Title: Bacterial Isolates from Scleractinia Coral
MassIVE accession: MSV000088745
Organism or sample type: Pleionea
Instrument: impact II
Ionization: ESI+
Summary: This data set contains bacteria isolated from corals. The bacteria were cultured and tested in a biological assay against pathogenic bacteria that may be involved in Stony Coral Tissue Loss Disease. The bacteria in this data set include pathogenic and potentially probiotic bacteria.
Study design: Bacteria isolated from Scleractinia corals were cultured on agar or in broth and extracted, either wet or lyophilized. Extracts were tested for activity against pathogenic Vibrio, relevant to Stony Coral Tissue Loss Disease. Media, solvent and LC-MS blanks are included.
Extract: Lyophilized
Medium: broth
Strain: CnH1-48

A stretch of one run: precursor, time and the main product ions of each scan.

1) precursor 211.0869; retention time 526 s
115.054 -> 5, 167.060 -> 15, 169.076 -> 71, 193.076 -> 64, 211.087 -> 100

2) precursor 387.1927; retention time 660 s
71.048 -> 4, 83.048 -> 12, 101.059 -> 4, 147.117 -> 5, 175.015 -> 100, 231.078 -> 5, 275.069 -> 6, 331.130 -> 53, 387.193 -> 38

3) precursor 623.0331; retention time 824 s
125.991 -> 13, 269.938 -> 13, 289.946 -> 22, 331.955 -> 25, 351.960 -> 21, 393.969 -> 37, 455.987 -> 36, 540.008 -> 85, 623.032 -> 100

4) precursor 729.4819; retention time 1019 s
220.170 -> 100, 221.172 -> 15, 276.197 -> 6, 322.238 -> 12, 378.264 -> 3, 588.460 -> 11, 729.480 -> 30

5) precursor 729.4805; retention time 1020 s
220.170 -> 100, 221.172 -> 15, 276.197 -> 7, 322.239 -> 11, 378.264 -> 2, 588.461 -> 9, 729.480 -> 28

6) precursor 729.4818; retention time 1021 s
220.170 -> 100, 221.172 -> 15, 276.197 -> 7, 304.228 -> 7, 322.239 -> 11, 378.264 -> 3, 588.461 -> 10, 729.480 -> 31

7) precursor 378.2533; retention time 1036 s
81.069 -> 5, 94.065 -> 13, 220.170 -> 100, 307.742 -> 45

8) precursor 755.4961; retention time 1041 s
184.074 -> 9, 220.170 -> 100, 276.197 -> 7, 304.227 -> 8, 322.238 -> 12, 614.477 -> 10, 755.495 -> 32

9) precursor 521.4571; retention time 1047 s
69.069 -> 6, 81.069 -> 13, 95.085 -> 20, 109.101 -> 9, 121.100 -> 6, 135.117 -> 5, 521.456 -> 100

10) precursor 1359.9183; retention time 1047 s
280.264 -> 5, 285.243 -> 12, 495.442 -> 100, 521.456 -> 92, 1359.914 -> 27

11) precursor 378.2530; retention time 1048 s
81.069 -> 4, 94.065 -> 10, 142.026 -> 37, 220.170 -> 100, 234.186 -> 15, 280.264 -> 10, 307.743 -> 57

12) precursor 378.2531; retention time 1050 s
83.085 -> 4, 94.064 -> 12, 142.026 -> 35, 220.170 -> 100, 234.186 -> 19, 280.264 -> 11, 307.743 -> 59

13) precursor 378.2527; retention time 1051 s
81.069 -> 4, 94.065 -> 13, 142.027 -> 29, 220.170 -> 100, 234.186 -> 16, 280.265 -> 10, 307.743 -> 44

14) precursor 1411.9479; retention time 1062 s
237.222 -> 3, 311.258 -> 13, 521.456 -> 100, 547.472 -> 92, 719.485 -> 5, 1411.946 -> 30

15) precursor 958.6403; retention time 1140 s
159.081 -> 2, 215.143 -> 8, 223.052 -> 11, 271.206 -> 14, 279.116 -> 22, 335.178 -> 18, 453.123 -> 9, 509.185 -> 33, 565.248 -> 9, 621.310 -> 100, 958.643 -> 7

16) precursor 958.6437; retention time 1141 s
159.080 -> 3, 215.143 -> 8, 223.052 -> 10, 271.205 -> 16, 279.114 -> 21, 335.177 -> 18, 453.123 -> 10, 509.185 -> 35, 565.248 -> 9, 621.309 -> 100, 958.643 -> 6

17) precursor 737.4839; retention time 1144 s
95.085 -> 5, 197.081 -> 10, 347.269 -> 25, 427.236 -> 66, 549.488 -> 26, 737.485 -> 100

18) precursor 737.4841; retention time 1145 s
95.086 -> 5, 124.999 -> 8, 220.171 -> 6, 347.270 -> 23, 427.236 -> 64, 501.273 -> 16, 549.487 -> 19, 737.485 -> 100

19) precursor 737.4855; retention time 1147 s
125.000 -> 6, 220.169 -> 6, 311.261 -> 4, 347.269 -> 25, 427.236 -> 69, 501.273 -> 14, 549.487 -> 18, 737.485 -> 100

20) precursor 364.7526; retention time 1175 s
82.064 -> 4, 94.065 -> 19, 220.170 -> 17, 233.202 -> 34, 254.248 -> 15, 294.243 -> 100, 321.254 -> 34

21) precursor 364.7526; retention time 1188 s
82.064 -> 4, 94.064 -> 15, 233.201 -> 33, 254.249 -> 14, 276.195 -> 5, 294.243 -> 100, 321.254 -> 38

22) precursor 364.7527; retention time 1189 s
82.064 -> 4, 94.064 -> 16, 220.170 -> 13, 233.202 -> 39, 254.248 -> 13, 294.243 -> 100, 321.255 -> 36

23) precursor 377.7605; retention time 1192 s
69.068 -> 3, 81.069 -> 5, 83.085 -> 5, 94.065 -> 12, 121.101 -> 4, 220.170 -> 13, 233.201 -> 30, 238.182 -> 8, 280.263 -> 11, 303.244 -> 11, 307.251 -> 100, 321.255 -> 36

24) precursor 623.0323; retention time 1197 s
95.085 -> 28, 240.233 -> 12, 331.951 -> 11, 393.971 -> 19, 481.426 -> 100, 623.030 -> 45

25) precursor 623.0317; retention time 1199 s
71.084 -> 8, 95.085 -> 18, 393.973 -> 22, 481.424 -> 100, 623.031 -> 47

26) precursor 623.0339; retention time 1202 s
95.085 -> 22, 393.971 -> 35, 481.424 -> 100, 540.007 -> 47, 623.033 -> 75

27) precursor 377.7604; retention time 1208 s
69.069 -> 3, 81.069 -> 5, 94.064 -> 15, 123.117 -> 3, 233.201 -> 32, 238.181 -> 10, 307.251 -> 100, 321.253 -> 36

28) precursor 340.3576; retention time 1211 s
83.085 -> 3, 88.075 -> 14, 102.091 -> 10, 340.358 -> 100

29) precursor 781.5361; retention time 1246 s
86.095 -> 3, 184.073 -> 100, 779.519 -> 2, 781.536 -> 11

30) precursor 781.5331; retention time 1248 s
86.096 -> 4, 184.073 -> 100, 779.520 -> 3, 781.534 -> 10

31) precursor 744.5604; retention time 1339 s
81.069 -> 5, 95.085 -> 7, 196.097 -> 100, 603.536 -> 12, 744.556 -> 11

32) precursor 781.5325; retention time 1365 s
86.096 -> 4, 184.073 -> 100, 781.536 -> 10

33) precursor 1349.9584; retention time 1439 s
280.264 -> 4, 521.457 -> 100, 547.472 -> 92, 662.476 -> 9, 1349.958 -> 79

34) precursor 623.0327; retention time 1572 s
125.991 -> 23, 269.937 -> 25, 289.945 -> 36, 331.956 -> 34, 393.971 -> 78, 540.007 -> 100
